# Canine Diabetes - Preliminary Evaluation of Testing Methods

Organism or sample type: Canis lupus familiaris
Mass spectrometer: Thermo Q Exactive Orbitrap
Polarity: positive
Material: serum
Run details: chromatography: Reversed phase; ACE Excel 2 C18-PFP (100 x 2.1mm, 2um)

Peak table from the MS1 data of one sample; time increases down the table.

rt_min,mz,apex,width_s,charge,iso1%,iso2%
1.20,131.0700,1.8e5,12,-,-,-
1.20,92.0256,1.8e5,3,-,-,-
1.20,233.9814,1.3e6,3,1,7,-
1.20,188.0225,1.3e6,3,1,6,-
1.20,139.5308,1.0e6,2,-,-,-
1.20,134.1173,1.0e6,2,1,7,-
1.20,153.0134,7.1e5,3,-,-,-
1.20,90.0549,7.0e5,2,-,-,-
1.20,244.1106,5.7e5,1,1,12,-
1.20,212.1023,5.4e5,1,-,-,-
1.20,165.0067,5.2e5,3,-,-,-
1.20,112.5256,5.2e5,3,-,-,-
1.20,124.0336,4.1e5,3,-,-,-
1.20,302.1201,4.1e5,1,-,-,-
1.20,145.0492,3.3e5,77,-,-,-
1.20,190.1068,2.6e5,2,-,-,-
1.20,181.0081,2.2e5,3,-,-,-
1.20,171.0240,2.1e5,3,-,-,-
1.20,143.0814,2.0e5,2,-,-,-
1.21,176.0293,8.4e5,3,1,9,-
1.21,219.0968,6.8e5,2,1,7,-
1.21,144.0653,4.3e5,32,-,-,-
1.21,126.5363,3.2e5,3,-,-,-
1.21,132.1017,3.1e5,2,-,-,-
1.21,177.0240,2.7e5,3,-,-,-
1.21,256.0920,2.4e5,1,-,-,-
1.21,159.0134,2.3e5,3,-,-,-
1.21,150.0214,1.9e5,1,-,-,-
1.21,98.5120,1.1e6,3,-,-,-
1.21,113.9636,7.2e5,48,-,-,-
1.21,216.0174,5.4e5,3,1,6,-
1.21,99.5122,3.5e5,3,-,-,-
1.21,179.0125,2.2e5,4,-,-,-
1.21,97.9912,2.1e5,9,-,-,-
1.21,175.9944,1.9e5,3,-,-,-
1.21,242.9970,3.1e5,3,-,-,-
1.21,147.1143,3.0e5,2,-,-,-
1.21,172.9564,1.8e5,23,-,-,-
1.22,218.1017,9.0e5,2,-,-,-
1.22,141.0908,2.1e5,59,-,-,-
1.22,141.0657,1.3e6,2,1,7,-
1.22,229.1540,8.7e5,2,1,14,-
1.22,170.9764,2.2e5,2,-,-,-
1.22,84.0806,1.9e5,3,-,-,-
1.22,230.9819,1.8e5,4,-,-,-
1.22,102.0912,7.9e5,2,1,7,-
1.23,246.1441,8.5e5,2,1,13,-
1.23,144.1017,6.7e5,2,1,8,-
1.23,124.0392,5.8e5,2,-,-,-
1.23,88.0392,3.0e5,3,-,-,-
1.23,265.1110,1.8e5,3,-,-,-
1.24,288.1294,2.6e5,2,1,11,-
1.24,211.1047,3.0e5,2,-,-,-
1.24,126.0912,1.9e5,3,-,-,-
1.24,159.0761,4.5e5,2,1,7,-
1.25,167.0369,3.7e5,2,-,-,-
1.25,231.1696,4.8e5,2,1,11,-
1.26,211.0683,8.3e5,2,1,8,-
1.26,130.0497,5.2e5,3,1,7,-
1.26,160.0965,7.8e5,2,1,7,-
1.26,275.1164,6.8e5,2,1,11,-
1.26,172.0600,4.5e5,2,1,7,-
1.26,134.5337,3.9e5,3,-,-,-
1.26,132.0310,2.7e5,2,-,-,-
1.26,123.0258,1.8e5,2,-,-,-
1.27,143.5389,3.1e5,3,-,-,-
1.27,162.0757,2.3e5,2,-,-,-
1.27,148.0424,8.3e5,4,-,-,-
1.28,219.1334,2.5e5,2,1,10,-
1.28,158.9610,7.3e5,43,-,-,-
1.28,176.1277,5.1e5,2,1,9,-
1.28,86.0600,2.2e5,24,-,-,-
1.29,102.0549,1.2e6,3,1,5,-
1.29,194.0478,2.1e5,3,-,-,-
1.29,245.1489,3.1e5,2,-,-,-
1.29,148.0182,1.9e5,43,1,12,-
1.30,149.0813,1.2e6,3,-,-,-
1.30,167.0125,7.1e5,43,-,-,-
1.30,150.0140,4.8e5,43,-,-,-
1.30,120.5622,2.7e5,3,-,-,-
1.30,297.1549,2.7e5,3,1,17,-
1.30,149.5831,2.0e5,3,-,-,-
1.30,82.5371,1.8e5,11,-,-,-
1.31,145.0350,2.0e5,17,-,-,-
1.31,91.0274,6.8e5,43,-,-,-
1.32,81.5205,7.3e5,17,-,-,-
1.33,205.0337,2.5e5,5,-,-,-
1.33,92.5222,2.5e5,43,-,-,-
1.33,240.0706,1.9e5,5,-,-,-
1.34,247.0917,4.9e5,3,1,10,-
1.34,115.0501,3.1e5,4,-,-,-
1.34,172.5416,2.5e5,3,-,-,-
1.34,113.0344,1.2e6,2,1,4,-
1.34,158.0026,4.9e5,43,-,-,-
1.34,122.0191,4.8e5,43,-,-,-
1.35,162.9971,2.1e5,37,-,-,-
1.36,269.0737,2.7e5,3,-,-,-
1.36,167.0567,1.8e5,7,-,-,-
1.37,111.0391,2.7e5,14,-,-,-
1.37,180.9894,1.8e5,48,-,-,-
1.37,186.9559,1.9e5,42,-,-,-
1.37,120.0235,4.6e5,43,1,9,-
1.37,234.0100,4.0e5,3,-,-,-
1.37,170.0243,4.0e5,3,-,-,-
1.37,132.0034,2.2e5,43,-,-,-
1.37,74.0233,2.0e5,3,-,-,-
1.37,171.1487,1.9e5,58,-,-,-
1.38,70.0125,8.9e5,44,-,-,-
1.38,188.0345,3.8e5,2,-,-,-
1.38,130.0079,3.2e5,43,-,-,-
1.38,186.9805,2.5e5,43,-,-,-
1.38,229.1176,5.2e5,3,1,13,-
1.38,212.1022,3.2e5,3,-,-,-
1.38,204.1225,2.0e5,3,-,-,-
1.39,139.9820,7.6e5,43,-,-,-
1.39,184.9851,5.6e5,50,-,-,-
1.39,209.0552,3.1e5,3,-,-,-
1.40,171.5336,1.2e6,3,-,-,-
1.41,139.9631,3.8e5,50,-,-,-
1.41,157.9736,2.2e5,49,-,-,-
1.41,162.5279,1.9e5,3,-,-,-
1.41,136.0616,4.6e5,3,1,6,-
1.41,129.0737,2.0e5,4,-,-,-
1.41,225.0897,2.1e5,3,-,-,-
1.43,134.0809,1.2e6,3,1,7,-
1.43,88.0756,2.9e5,22,-,-,-
1.43,188.0912,1.8e5,3,-,-,-
1.43,206.1017,2.7e5,3,1,9,-
1.43,174.0383,2.7e5,3,-,-,-
1.44,124.0967,2.3e5,3,-,-,-
1.45,129.0517,9.5e5,2,1,5,-
1.45,107.0702,2.2e5,3,-,-,-
1.49,159.0761,3.3e5,3,-,-,-
1.49,137.0265,2.9e5,2,-,-,-
1.50,100.0327,3.9e5,43,-,-,-
1.50,162.0071,2.8e5,48,-,-,-
1.51,112.0868,2.7e5,3,-,-,-
1.51,108.5363,1.9e5,5,-,-,-
1.52,358.0548,3.5e5,4,1,17,-
1.52,413.1629,2.6e5,4,-,-,-
1.52,296.0842,1.2e6,4,1,11,-
1.52,124.0504,1.1e6,3,1,6,-
1.52,569.1803,6.1e5,3,-,-,-
1.52,293.0760,3.7e5,3,-,-,-
1.52,320.1077,2.0e5,3,-,-,-
1.52,143.0579,1.8e5,3,-,-,-
1.53,83.0603,1.4e6,5,-,-,-
1.54,297.1551,3.4e5,3,1,12,-
1.54,517.1881,6.5e5,2,1,20,-
1.54,149.5832,4.6e5,3,-,-,-
1.54,135.9452,2.4e5,43,-,-,-
1.54,124.0629,9.2e5,4,1,6,-
1.54,141.0657,4.6e5,3,-,-,-
1.54,217.1289,2.5e5,3,-,-,-
1.54,539.1700,1.9e5,3,1,21,-
1.54,221.1015,1.8e5,3,-,-,-
1.55,169.0604,1.1e6,4,1,8,-
1.55,88.0757,3.2e5,35,-,-,-
1.55,89.0345,2.3e5,61,-,-,-
1.56,266.0740,1.8e5,2,-,-,-
1.56,117.0545,8.1e5,29,1,5,-
1.56,196.0940,3.0e5,4,-,-,-
1.56,116.5282,2.3e5,3,-,-,-
1.57,118.9425,9.4e5,50,-,-,-
1.58,128.0191,4.7e5,43,-,-,-
1.58,86.0964,2.3e5,4,-,-,-
1.59,167.0925,2.0e5,3,-,-,-
1.61,131.0338,2.4e5,5,-,-,-
1.61,111.0916,5.4e5,3,1,6,-
1.61,269.1237,1.8e5,4,1,14,-
1.63,115.0390,3.1e5,59,-,-,-
1.64,143.1176,7.7e5,7,1,8,-
1.64,97.0284,4.1e5,37,-,-,-
1.65,158.1286,2.1e5,3,-,-,-
1.65,172.0965,1.9e5,3,-,-,-
1.66,155.0812,6.5e5,3,1,7,-
1.66,171.9915,3.2e5,44,-,-,-
1.66,83.0216,2.1e5,11,-,-,-
1.68,103.0501,2.7e5,24,-,-,-
1.69,150.0581,1.1e6,4,1,7,5
1.69,172.0399,4.9e5,4,-,-,-
1.69,195.1157,2.0e5,4,-,-,-
1.69,156.1381,5.9e5,4,1,10,-
1.69,198.1120,3.9e5,5,1,11,-
1.70,162.0757,9.7e5,3,1,7,-
1.70,120.0654,2.0e5,3,-,-,-
1.71,130.0337,1.9e5,3,-,-,-
1.73,156.0892,1.8e5,5,-,-,-
1.75,190.0818,2.7e5,3,-,-,-
1.76,208.0633,6.3e5,3,1,8,5
1.76,123.0258,4.5e5,4,-,-,-
1.76,232.0122,2.8e5,3,-,-,-
1.76,230.0451,1.8e5,2,-,-,-
1.76,143.5390,4.5e5,3,-,-,-
1.76,229.9741,4.4e5,3,1,7,-
1.76,84.0443,4.2e5,4,-,-,-
1.76,109.0284,3.9e5,4,-,-,-
1.76,270.9994,3.1e5,3,-,-,-
1.76,125.5285,2.4e5,4,-,-,-
1.76,178.5414,2.2e5,2,-,-,-
1.76,114.0206,2.0e5,4,-,-,-
1.77,259.0918,5.0e5,2,1,10,-
1.77,111.5311,4.2e5,3,-,-,-
1.77,100.0231,3.8e5,4,-,-,-
1.77,120.5363,3.3e5,3,-,-,-
1.77,214.0017,2.5e5,4,-,-,-
1.77,135.0356,2.0e5,3,-,-,-
1.77,132.0309,2.0e5,3,-,-,-
1.77,146.0415,2.5e5,4,-,-,-
1.77,185.0302,1.8e5,3,-,-,-
1.78,145.1333,4.2e5,3,1,7,-
1.78,204.0974,7.0e5,3,1,9,-
1.78,229.1177,1.9e5,3,-,-,-
1.79,142.0975,2.2e5,3,-,-,-
1.79,89.0597,4.6e5,3,-,-,-
1.80,102.5308,2.0e5,3,-,-,-
1.80,111.0413,1.8e5,2,-,-,-
1.81,200.0913,3.3e5,4,1,10,-
1.81,129.0546,2.6e5,37,-,-,-
1.83,172.0964,2.3e5,4,-,-,-
1.84,150.0543,5.0e5,3,1,8,-
1.84,286.1213,4.6e5,5,-,-,-
1.85,114.0549,1.3e6,4,1,7,-
1.85,154.0472,7.4e5,4,1,6,-
1.85,115.0284,1.9e5,5,-,-,-
1.86,136.9530,8.0e5,49,-,-,-
1.86,129.0180,1.9e5,4,-,-,-
1.86,210.0604,2.5e5,4,-,-,-
1.86,145.5126,1.9e5,4,-,-,-
1.87,156.1129,2.7e5,8,-,-,-
1.87,195.9583,2.3e5,10,-,-,-
1.87,172.9425,2.1e5,10,-,-,-
1.87,116.9661,3.7e5,43,-,-,-
1.88,105.0032,1.8e5,34,-,-,-
1.88,84.9596,1.0e6,46,-,-,-
1.88,125.0024,1.9e5,42,-,-,-
1.88,134.9867,1.9e5,43,-,-,-
1.88,99.0032,2.5e5,42,-,-,-
1.88,121.0719,2.1e5,9,-,-,-
1.89,120.9807,6.8e5,40,-,-,-
1.89,148.9758,7.0e5,43,-,-,-
1.89,130.9652,5.0e5,43,-,-,-
1.90,126.9980,2.8e5,42,-,-,-
1.94,121.5301,2.9e5,6,-,-,-
1.95,138.0427,4.9e5,3,-,-,-
1.95,118.5257,3.4e5,6,-,-,-
1.95,175.0014,2.2e5,5,-,-,-
1.95,128.0705,9.2e5,3,1,7,-
1.95,273.0835,4.0e5,2,1,14,-
1.95,109.0760,2.7e5,3,-,-,-
1.95,163.0178,1.8e5,6,-,-,-
1.95,116.1069,1.8e5,5,-,-,-
1.96,91.5097,2.8e5,2,-,-,-
1.96,85.0284,8.6e5,2,-,-,-
1.96,205.0015,5.6e5,6,-,-,-
1.96,152.0703,4.2e5,3,1,8,-
1.97,140.9856,4.2e5,5,-,-,-
1.97,80.0015,2.6e5,5,-,-,-
1.97,200.0225,2.4e5,5,-,-,-
1.97,85.0284,1.0e6,3,1,5,-
1.97,104.0422,8.2e5,4,1,15,-
1.97,173.0480,6.8e5,4,1,8,-
1.97,239.0105,5.2e5,5,1,10,-
1.97,266.9970,4.5e5,3,-,-,-
1.97,271.0158,3.8e5,4,1,9,-
1.97,261.0274,2.8e5,3,-,-,-
1.97,122.5139,2.8e5,4,-,-,-
1.97,264.9990,2.8e5,4,1,27,-
1.97,258.9895,2.7e5,4,1,13,60
1.97,70.9961,2.3e5,4,-,-,-
1.98,158.9962,1.1e6,6,1,5,-
1.98,199.0273,5.9e5,3,-,-,-
1.98,151.0331,5.2e5,3,2,10,-
1.98,177.0066,4.6e5,6,1,6,-
1.98,249.0340,4.1e5,4,1,11,-
1.98,188.0293,3.4e5,6,-,-,-
1.98,345.0483,3.0e5,3,1,16,-
1.98,118.0280,2.2e5,4,-,-,-
1.98,192.9790,2.2e5,4,-,-,-
1.98,156.9577,2.2e5,5,-,-,-
1.98,256.9625,2.0e5,6,-,-,-
1.98,143.0272,1.9e5,4,-,-,-
1.98,165.0135,4.3e5,6,-,-,-
1.98,191.0126,3.6e5,6,-,-,-
1.98,340.9832,2.6e5,4,1,13,-
1.98,257.9813,6.1e5,3,-,-,-
1.98,110.0220,4.2e5,6,-,-,-
1.98,133.0173,4.0e5,5,-,-,-
1.98,195.9890,3.5e5,5,-,-,-
1.98,215.9949,3.1e5,4,1,12,22
1.98,289.0223,3.1e5,4,-,-,-
1.98,227.0394,3.0e5,4,1,20,-
1.99,174.9684,7.1e5,5,-,-,-
1.99,182.0120,4.3e5,6,-,-,-
1.99,182.9765,3.8e5,6,-,-,-
1.99,199.9848,2.0e5,5,1,22,-
1.99,112.0230,1.2e6,6,-,-,-
2.01,269.1852,8.8e5,5,1,18,-
2.01,271.2011,3.0e5,5,-,-,-
2.01,113.0708,9.5e5,4,-,-,-
2.01,135.0526,3.7e5,3,-,-,-
2.01,176.1390,3.2e5,4,1,9,-
2.02,174.0360,5.6e5,2,2,15,-
2.02,127.0683,3.5e5,5,-,-,-
2.02,98.0125,2.7e5,2,-,-,-
2.03,245.0326,5.8e5,3,1,10,-
2.03,143.5334,4.1e5,2,-,-,-
2.03,231.0438,2.5e5,2,1,11,-
2.03,201.0430,1.9e5,3,-,-,-
2.03,123.0201,6.7e5,2,-,-,-
2.03,261.0049,3.0e5,3,-,-,-
2.03,132.5271,2.6e5,2,-,-,-
2.03,175.0436,1.2e6,2,2,15,-
2.03,97.9913,2.3e5,8,-,-,-
2.03,349.0798,2.2e5,2,-,-,-
2.03,113.5326,1.8e5,2,-,-,-
2.04,192.0684,6.9e5,3,1,8,5
2.04,156.0892,2.9e5,5,-,-,-
2.04,92.5175,1.9e5,6,-,-,-
2.04,193.0283,2.5e5,2,-,-,-
2.04,195.0241,1.8e5,4,-,-,-
2.05,207.0170,6.3e5,6,1,8,-
2.05,184.0276,3.2e5,5,-,-,-
2.05,166.0173,3.0e5,6,-,-,-
2.05,90.0149,4.3e5,1,-,-,-
2.06,177.0865,2.6e5,3,-,-,-
2.06,200.0000,2.0e5,5,-,-,-
2.06,280.0896,6.9e5,4,-,-,-
2.06,90.0149,5.4e5,1,-,-,-
2.06,161.0118,5.3e5,5,-,-,-
2.06,271.0284,2.8e5,5,-,-,-
2.06,124.9907,2.2e5,4,-,-,-
2.06,244.0084,2.0e5,4,-,-,-
2.06,99.0202,8.7e5,4,-,-,-
2.06,145.0427,2.9e5,5,-,-,-
2.07,262.0126,6.6e5,4,-,-,-
2.07,345.0142,5.8e5,4,-,-,-
2.07,537.1907,3.2e5,2,1,26,-
2.07,335.1177,2.7e5,4,1,29,-
2.07,265.0587,9.9e5,3,1,10,-
2.07,367.0674,9.1e5,3,1,16,24
2.07,337.1060,7.8e5,3,1,16,-
2.07,124.5297,7.5e5,4,-,-,-
2.07,143.0013,6.6e5,5,-,-,-
2.07,178.0477,6.6e5,3,2,15,-
2.07,218.9945,6.2e5,4,-,-,-
2.07,366.0595,5.0e5,3,-,-,-
2.07,203.0223,4.9e5,4,-,-,-
2.07,275.0470,3.1e5,3,-,-,-
2.07,277.0762,2.7e5,4,-,-,-
2.07,269.0303,2.6e5,4,-,-,-
2.07,205.9819,2.3e5,5,-,-,-
2.07,158.0408,2.1e5,4,-,-,-
2.07,202.9836,2.1e5,5,-,-,-
2.07,304.0469,1.8e5,3,-,-,-
2.07,128.0706,7.6e5,4,1,9,-
2.07,309.0258,4.6e5,3,-,-,-
2.07,229.0382,3.5e5,4,-,-,-
2.07,153.5464,1.8e5,5,-,-,-
2.08,90.0149,6.5e5,2,-,-,-
2.08,122.0811,4.7e5,4,-,-,-
2.08,98.9841,3.8e5,60,-,-,-
2.08,246.0053,2.5e5,5,-,-,-
2.08,485.1982,6.6e5,2,1,23,-
2.08,115.0224,4.7e5,4,-,-,-
2.08,81.0093,4.5e5,4,-,-,-
2.08,228.0748,2.9e5,3,2,26,-
2.08,261.0253,2.4e5,3,-,-,-
2.08,357.0650,7.8e5,3,1,21,-
2.08,249.0811,1.8e5,4,-,-,-
2.09,507.1804,2.7e5,2,1,26,-
2.09,455.1878,4.0e5,2,1,27,-
2.09,243.0832,3.0e5,6,-,-,-
2.10,135.5357,6.7e5,5,-,-,-
2.10,182.0298,3.5e5,2,-,-,-
2.10,134.0268,2.1e5,2,-,-,-
2.10,101.5229,1.1e6,6,-,-,-
2.10,477.1692,5.6e5,2,1,23,-
2.10,244.1109,7.6e5,2,1,10,-
2.10,176.0655,6.5e5,4,-,-,-
2.10,142.9381,2.5e5,5,-,-,-
2.11,83.0603,1.1e6,18,-,-,-
2.11,378.1424,3.5e5,2,-,-,-
2.11,184.9918,2.8e5,3,-,-,-
2.11,274.0951,1.9e5,2,-,-,-
2.11,248.1123,1.9e5,1,-,-,-
2.11,190.1177,7.4e5,2,-,-,-
2.11,201.1590,2.2e5,1,-,-,-
2.11,122.5380,1.8e5,2,-,-,-
2.11,176.0908,2.7e5,3,-,-,-
2.11,399.1093,2.4e5,1,-,-,-
2.12,432.2378,6.7e5,3,-,-,-
2.12,70.0126,6.2e5,2,-,-,-
2.12,142.0854,4.9e5,4,-,-,-
2.12,320.1006,3.0e5,2,-,-,-
2.12,285.1784,2.7e5,2,-,-,-
2.12,405.1898,2.5e5,2,-,-,-
2.12,347.1476,4.4e5,4,-,-,-
2.12,91.0272,2.7e5,1,-,-,-
2.12,301.1425,2.5e5,3,-,-,-
